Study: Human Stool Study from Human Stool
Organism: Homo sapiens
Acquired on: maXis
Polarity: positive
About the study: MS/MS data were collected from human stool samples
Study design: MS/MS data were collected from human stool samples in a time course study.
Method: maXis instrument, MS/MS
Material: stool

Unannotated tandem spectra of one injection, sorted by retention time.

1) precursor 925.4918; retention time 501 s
above 30% of base peak | 925.4947 / 437.2025
5-30% | 922.0020 / 471.2483 / 517.1865 / 536.2051 / 535.2527 / 313.1210 / 195.1305 / 438.2045
below 5% | 417.3348 / 438.2685 / 117.8956 / 509.1092

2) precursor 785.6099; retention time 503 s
above 30% of base peak | 357.2872
5-30% | 358.2898 / 339.2754 / 375.3006
below 5% | 243.2166 / 247.1766 / 215.1844 / 195.1425 / 359.2942 / 437.2006 / 321.2669 / 175.1518 / 221.1580 / 340.2791

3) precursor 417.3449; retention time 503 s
above 30% of base peak | 119.0894 / 273.2270 / 161.1363
5-30% | 255.2165 / 415.2898 / 135.0832 / 147.1210 / 120.0917 / 274.2298 / 256.2178 / 107.0889 / 103.0592 / 357.2858 / 105.0729

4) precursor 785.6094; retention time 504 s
above 30% of base peak | 357.2863 / 358.2896
5-30% | 339.2772 / 375.2977 / 321.2638 / 437.2025
below 5% | 195.1419 / 175.1539 / 243.2146 / 261.1876 / 163.1513 / 275.2067 / 229.2056 / 215.1835

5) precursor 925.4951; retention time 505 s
above 30% of base peak | 925.4949 / 437.2067
5-30% | 438.2024 / 471.2272 / 513.3193 / 163.0589
below 5% | 419.2871 / 730.3847 / 384.2258 / 592.1330 / 923.5034 / 583.1367 / 435.2748 / 695.2806

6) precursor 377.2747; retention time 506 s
above 30% of base peak | 357.2861 / 377.2746 / 121.1043 / 135.1203 / 247.1742 / 215.1842 / 261.1909 / 145.1056 / 161.1357 / 109.1057 / 119.0892
5-30% | 107.0887 / 175.1521 / 201.1693

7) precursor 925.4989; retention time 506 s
above 30% of base peak | 925.5003 / 437.2020
5-30% | 438.2057 / 515.2708 / 513.3497 / 502.2802 / 669.6345 / 398.1787 / 119.0845 / 146.0983 / 173.1335 / 145.0502 / 478.2594 / 319.1090

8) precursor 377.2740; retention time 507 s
above 30% of base peak | 377.2734 / 357.2865 / 161.1361 / 215.1851 / 147.1205 / 109.1051 / 189.1710 / 321.2651 / 195.1389 / 107.0885 / 135.1193
5-30% | 175.1514 / 185.1356 / 149.1371

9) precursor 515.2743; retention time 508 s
above 30% of base peak | 515.2745
5-30% | 431.2507 / 184.0760 / 331.2326 / 252.0975 / 246.9918 / 449.2728 / 329.6788 / 175.1505 / 297.1114 / 160.0914 / 131.0919 / 199.0852 / 284.1234

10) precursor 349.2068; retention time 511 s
above 30% of base peak | 349.2059
5-30% | 123.0469 / 234.1278 / 230.9542 / 158.0160 / 205.1129 / 108.9950 / 216.1202 / 309.1795 / 310.1904 / 182.8763 / 183.1398 / 317.8020 / 161.1346

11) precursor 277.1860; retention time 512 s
above 30% of base peak | 137.0624
5-30% | 149.0263 / 109.0668 / 135.0845 / 91.0555 / 125.0626 / 135.1175 / 188.9688 / 147.1214 / 119.0920 / 138.0677 / 228.1561 / 131.0932 / 152.9475

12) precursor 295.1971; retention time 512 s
above 30% of base peak | 137.0634
5-30% | 161.1005 / 138.0662 / 147.1231 / 109.0697 / 119.0880 / 117.9600 / 211.1025 / 231.1753 / 123.0832 / 131.0908 / 203.1866 / 133.0657 / 105.0754

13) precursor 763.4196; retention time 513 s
above 30% of base peak | 437.2038 / 349.2054
5-30% | 438.2037 / 437.2562 / 350.2085 / 435.2818 / 351.2096 / 439.2041 / 401.2745 / 187.1168 / 377.2688 / 453.1924 / 603.3544 / 359.6838

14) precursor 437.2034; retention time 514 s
above 30% of base peak | 437.2029 / 435.2800 / 299.2629
5-30% | 333.2466 / 303.1281 / 357.2475 / 375.2601 / 135.1189 / 119.0873 / 295.1533 / 242.0529 / 334.2533 / 113.0749 / 383.1825

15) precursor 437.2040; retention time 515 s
above 30% of base peak | 437.2025 / 435.2795 / 299.2653
5-30% | 333.2435 / 268.2721 / 303.1307 / 295.1469 / 344.1967 / 357.2493 / 300.2702 / 74.0168 / 375.2558 / 292.2867 / 119.0903

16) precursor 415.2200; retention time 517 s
above 30% of base peak | 119.0889
5-30% | 133.0676 / 135.0831 / 107.0881 / 120.0918 / 161.1359 / 173.1394 / 136.0880 / 105.0709 / 104.0658 / 134.0710 / 157.1043 / 273.2279 / 253.2029

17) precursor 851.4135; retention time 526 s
above 30% of base peak | 437.2041 / 438.2066
5-30% | 435.2773 / 417.2549 / 634.4075
below 5% | 436.1500 / 492.1481 / 439.2024 / 541.0275 / 359.2267 / 391.1027 / 433.7746 / 327.7404 / 285.2474

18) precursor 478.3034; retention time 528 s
above 30% of base peak | 337.2799 / 306.2870 / 165.0933
5-30% | 338.2861 / 166.0974 / 110.8894 / 177.1349 / 109.1203 / 461.3020 / 247.1825 / 189.1355 / 338.2209 / 209.9606 / 194.1242

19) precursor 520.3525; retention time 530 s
above 30% of base peak | 184.0781
5-30% | 104.1105 / 520.3508 / 125.0030 / 185.0801 / 502.3418
below 5% | 337.2822 / 166.0690 / 258.1192

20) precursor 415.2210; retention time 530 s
above 30% of base peak | 119.0891
5-30% | 135.0835 / 120.0933 / 145.0650 / 107.0893 / 237.2240 / 133.0683 / 147.1201 / 381.2782 / 106.0536 / 116.0364 / 137.1018 / 163.1504 / 266.2504

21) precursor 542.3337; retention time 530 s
above 30% of base peak | 483.2587 / 104.1104
5-30% | 484.2684 / 337.2821 / 146.9872 / 338.2825 / 542.3311 / 184.0776 / 135.1236 / 148.1212 / 485.2606 / 105.1147 / 177.0262 / 202.0923

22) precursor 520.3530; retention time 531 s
above 30% of base peak | 184.0782
5-30% | 104.1107 / 520.3528 / 125.0034 / 185.0811
below 5% | 502.3392 / 258.1159 / 337.2816

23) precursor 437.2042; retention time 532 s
above 30% of base peak | 437.2031
5-30% | 303.1242 / 421.2739 / 155.0152 / 435.2810 / 184.0729 / 127.0001 / 310.1906 / 435.3399 / 299.2693 / 319.1858 / 323.1852 / 205.9622 / 305.1420

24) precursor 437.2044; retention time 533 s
above 30% of base peak | 437.2028
5-30% | 299.2599 / 303.1259 / 155.0168 / 349.2132 / 169.0425 / 304.1300 / 104.1112 / 435.2731 / 375.2538 / 352.2505 / 237.9421 / 165.0259 / 374.7779

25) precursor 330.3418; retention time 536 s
above 30% of base peak | 330.3441 / 137.0630
5-30% | 249.1546 / 131.0500 / 161.1350 / 250.1482 / 95.0878 / 260.8351 / 138.0666 / 167.0309 / 231.1408 / 221.1573 / 312.3360 / 183.0424

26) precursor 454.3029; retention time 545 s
above 30% of base peak | 313.2787
5-30% | 314.2811 / 155.0139 / 282.2852 / 132.9654 / 147.1202 / 249.1636 / 95.0900 / 135.1199 / 283.2905 / 285.2483 / 285.1788 / 217.0767
below 5% | 342.1976

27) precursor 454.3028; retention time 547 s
above 30% of base peak | 313.2801 / 314.2856
5-30% | 155.0147 / 282.2846 / 329.2105 / 261.0636 / 269.1920 / 74.9001 / 138.1113 / 288.1957 / 131.0874 / 313.3335 / 78.0461 / 98.1004

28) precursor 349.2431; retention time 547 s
above 30% of base peak | 349.2426
5-30% | 347.2236 / 309.1513 / 311.1953 / 230.0155 / 110.0225 / 191.1475 / 224.1416 / 107.0509 / 307.2321 / 134.1064 / 150.1407 / 153.0924 / 117.0793

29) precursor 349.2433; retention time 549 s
above 30% of base peak | 349.2416
5-30% | 347.2247 / 136.9374 / 180.0299 / 118.9233 / 95.0648 / 230.1421 / 137.1133 / 185.0167 / 116.9696 / 155.0079 / 157.0279 / 165.0335 / 174.8929

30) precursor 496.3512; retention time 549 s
above 30% of base peak | 184.0780
5-30% | 104.1097 / 496.3503 / 125.0029 / 313.2779 / 185.0805 / 478.3387
below 5% | 258.1133 / 166.0673
